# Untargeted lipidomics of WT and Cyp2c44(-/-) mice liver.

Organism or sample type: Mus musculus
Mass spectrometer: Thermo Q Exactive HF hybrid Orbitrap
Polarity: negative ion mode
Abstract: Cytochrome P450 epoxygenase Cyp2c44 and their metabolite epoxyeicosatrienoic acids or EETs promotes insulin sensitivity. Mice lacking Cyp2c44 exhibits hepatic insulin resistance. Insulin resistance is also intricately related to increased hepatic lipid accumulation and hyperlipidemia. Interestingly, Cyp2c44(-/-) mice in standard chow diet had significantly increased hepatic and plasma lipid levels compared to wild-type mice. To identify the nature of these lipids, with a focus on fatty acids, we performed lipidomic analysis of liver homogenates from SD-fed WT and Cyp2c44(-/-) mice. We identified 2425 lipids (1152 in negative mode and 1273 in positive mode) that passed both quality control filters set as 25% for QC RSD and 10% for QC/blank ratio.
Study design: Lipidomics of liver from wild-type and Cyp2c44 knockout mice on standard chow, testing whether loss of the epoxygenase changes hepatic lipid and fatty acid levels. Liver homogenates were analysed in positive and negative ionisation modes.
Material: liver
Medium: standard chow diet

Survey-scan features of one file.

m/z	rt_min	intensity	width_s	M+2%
537.2556	2.01	4.6e5	6	-
429.2499	2.01	4.2e5	35	-
423.2037	2.01	3.5e5	6	-
487.2921	2.01	3.4e5	12	-
339.2187	2.01	2.6e5	11	-
381.2295	2.01	2.6e5	17	-
377.1980	2.01	2.4e5	7	-
301.2032	2.01	2.4e5	6	-
279.1246	2.01	2.2e5	5	-
395.2448	2.01	2.0e5	7	-
483.2599	2.01	2.0e5	24	-
353.1985	2.01	1.9e5	14	-
599.3066	2.01	1.9e5	19	-
511.2546	2.01	1.8e5	18	-
555.2791	2.01	1.7e5	20	-
555.3166	2.01	1.7e5	7	-
589.3608	2.01	1.4e5	8	-
525.2719	2.01	1.3e5	13	-
689.3758	2.01	1.2e5	5	-
576.3073	2.01	1.2e5	17	-
327.2189	2.03	1.4e6	5	-
283.1924	2.03	1.2e6	6	-
341.1617	2.03	1.1e6	7	-
311.2241	2.03	1.0e6	6	-
377.2344	2.03	9.3e5	6	-
517.3185	2.03	8.3e5	4	-
341.2343	2.03	8.0e5	5	-
359.2241	2.03	7.5e5	5	-
353.2346	2.03	7.4e5	6	-
309.1721	2.03	7.3e5	5	-
385.2609	2.03	7.1e5	5	-
311.1514	2.03	7.0e5	5	-
357.2295	2.03	7.0e5	5	-
375.2188	2.03	6.6e5	8	-
443.2662	2.03	6.5e5	5	-
297.2082	2.03	6.3e5	5	-
295.1562	2.03	5.8e5	5	-
281.1766	2.03	5.6e5	6	-
367.2138	2.03	5.4e5	5	-
397.2244	2.03	5.2e5	6	-
399.2399	2.03	5.1e5	24	-
413.2557	2.03	5.0e5	6	-
383.2452	2.03	4.9e5	8	-
323.1876	2.03	4.8e5	5	-
313.2397	2.03	4.7e5	5	-
397.2607	2.03	4.6e5	5	-
325.1670	2.03	4.4e5	6	-
540.2733	2.03	4.3e5	6	-
385.2246	2.03	4.3e5	6	-
399.2763	2.03	4.3e5	4	-
478.1941	2.03	4.3e5	5	-
295.1925	2.03	4.2e5	5	-
369.2294	2.03	4.1e5	6	-
441.2869	2.03	4.1e5	5	-
351.2190	2.03	4.0e5	6	-
457.2820	2.03	4.0e5	6	-
485.2763	2.03	4.0e5	6	-
355.2503	2.03	3.9e5	5	-
355.2139	2.03	3.9e5	8	-
335.2242	2.03	3.8e5	5	-
451.1756	2.03	3.8e5	6	-
379.2503	2.03	3.6e5	5	-
309.2084	2.03	3.6e5	6	-
427.2710	2.03	3.4e5	5	-
529.3018	2.03	3.4e5	26	-
455.2657	2.03	3.3e5	24	-
469.2813	2.03	3.3e5	6	-
415.2715	2.03	3.2e5	5	-
462.2062	2.03	3.2e5	4	-
527.3234	2.03	3.1e5	5	-
401.2556	2.03	3.1e5	6	-
543.3186	2.03	3.0e5	6	-
471.2972	2.03	2.9e5	6	-
371.2450	2.03	2.9e5	10	-
425.2558	2.03	2.8e5	6	-
411.2398	2.03	2.8e5	24	-
439.2711	2.03	2.8e5	6	-
431.2663	2.03	2.7e5	6	-
501.3088	2.03	2.7e5	4	-
527.2861	2.03	2.7e5	24	-
513.3064	2.03	2.6e5	6	-
441.2503	2.03	2.6e5	26	-
443.3026	2.03	2.6e5	4	-
628.3251	2.03	2.4e5	10	-
459.2977	2.03	2.4e5	5	-
343.2501	2.03	2.4e5	5	-
601.3234	2.03	2.4e5	18	-
541.3012	2.03	2.4e5	16	-
585.3283	2.03	2.4e5	7	-
573.3282	2.03	2.3e5	16	-
557.3334	2.03	2.2e5	5	-
511.2905	2.03	2.2e5	6	-
515.3231	2.03	2.2e5	7	-
291.1610	2.03	2.1e5	6	-
483.2967	2.03	2.1e5	7	-
587.3443	2.03	2.1e5	6	-
571.3117	2.03	2.0e5	22	-
455.1548	2.03	2.0e5	13	-
497.2760	2.03	2.0e5	7	-
615.3384	2.03	2.0e5	16	-
257.1764	2.03	1.9e5	6	-
425.1444	2.03	1.9e5	4	-
409.1489	2.03	1.8e5	6	-
403.2714	2.03	1.8e5	5	-
247.1344	2.03	1.8e5	10	-
545.3347	2.03	1.7e5	10	-
287.2236	2.03	1.7e5	5	-
575.3446	2.03	1.7e5	18	-
377.1377	2.03	1.6e5	11	-
599.3443	2.03	1.5e5	5	-
617.3547	2.03	1.5e5	12	-
214.9696	2.03	1.5e5	22	-
287.1872	2.03	1.5e5	13	-
299.2239	2.03	1.5e5	5	-
659.3659	2.03	1.5e5	12	-
504.2829	2.03	1.4e5	6	-
445.2820	2.03	1.3e5	6	-
227.1659	2.03	1.2e5	5	-
661.3810	2.03	1.2e5	11	-
613.3213	2.03	1.2e5	12	-
681.3712	2.03	1.2e5	5	-
407.1488	2.03	1.1e5	13	-
460.2561	2.03	1.1e5	5	-
223.1346	2.07	5.8e5	20	-
206.9733	2.09	1.4e5	46	-
289.9501	2.13	1.2e5	26	-
215.8691	2.15	3.6e5	15	-
265.8516	2.15	2.9e5	16	-
217.8662	2.15	2.2e5	14	-
267.8487	2.15	2.0e5	14	-
315.8345	2.15	1.5e5	15	-
262.9307	2.15	1.4e5	17	69
317.8315	2.15	1.1e5	14	-
259.8167	2.17	7.6e5	15	-
205.8404	2.17	7.1e5	13	-
207.8374	2.17	6.9e5	14	-
219.8461	2.17	3.9e5	15	-
221.8431	2.17	2.5e5	16	-
209.8344	2.17	2.2e5	14	-
256.8227	2.17	1.6e5	15	-
258.8195	2.17	1.6e5	14	-
253.8276	2.17	1.4e5	14	-
207.1397	2.28	4.0e5	17	-
453.2870	2.28	1.6e5	9	-
498.9317	2.34	2.4e5	8	-
301.1306	2.36	3.0e5	16	-
211.1346	2.36	1.2e5	41	-
335.2242	2.38	2.4e5	16	-
242.0829	2.40	3.3e5	13	-
307.1565	2.40	1.2e5	12	-
341.2345	2.43	6.3e5	20	-
367.2501	2.45	1.8e5	25	-
443.1935	2.51	1.7e5	12	-
431.1845	2.53	3.0e5	11	-
353.1621	2.53	1.6e5	15	-
271.0751	2.59	2.5e5	15	-
421.2243	2.59	1.9e5	15	-
249.1503	2.61	1.7e5	13	-
355.1233	2.61	1.6e5	10	-
385.1518	2.61	1.5e5	13	-
255.1973	2.63	5.5e5	11	-
400.1206	2.63	2.4e5	10	-
529.3184	2.63	1.3e5	11	-
313.2398	2.65	1.2e6	24	-
327.2191	2.68	4.8e5	19	-
413.1827	2.72	3.7e5	12	-
273.0906	2.72	1.2e5	10	-
373.1431	2.74	6.4e5	10	32
359.2242	2.74	4.5e5	13	-
355.2504	2.74	2.2e5	19	-
324.2016	2.74	1.9e5	10	-
363.1145	2.74	1.3e5	10	-
441.1306	2.76	2.5e5	10	25
303.1978	2.78	1.9e5	21	-
425.1445	2.80	1.5e5	11	-
337.2399	2.85	4.4e5	13	-
265.1486	2.87	2.7e5	11	-
323.2241	2.87	2.3e5	12	-
257.0494	2.89	1.8e5	10	-
279.1975	2.91	1.1e5	16	-
327.2553	2.96	3.0e5	14	-
309.2085	2.97	4.8e5	19	-
269.2129	2.97	3.5e5	13	-
225.0134	2.97	1.6e5	96	-
562.9576	3.04	2.6e5	16	-
369.2657	3.06	2.1e5	23	-
527.1600	3.08	2.7e5	10	-
437.2919	3.08	1.7e5	11	-
430.1727	3.08	1.4e5	10	-
403.1529	3.10	1.7e5	9	-
413.1829	3.13	7.5e5	10	-
293.2132	3.13	4.4e5	13	-
363.2555	3.13	4.1e5	13	-
337.2398	3.13	3.7e5	13	-
481.1702	3.14	2.8e5	9	-
408.2225	3.16	9.1e5	9	4
384.2227	3.16	4.3e5	9	-
325.2396	3.19	6.8e5	14	-
399.2763	3.19	1.5e5	24	-
315.2551	3.21	2.4e5	13	-
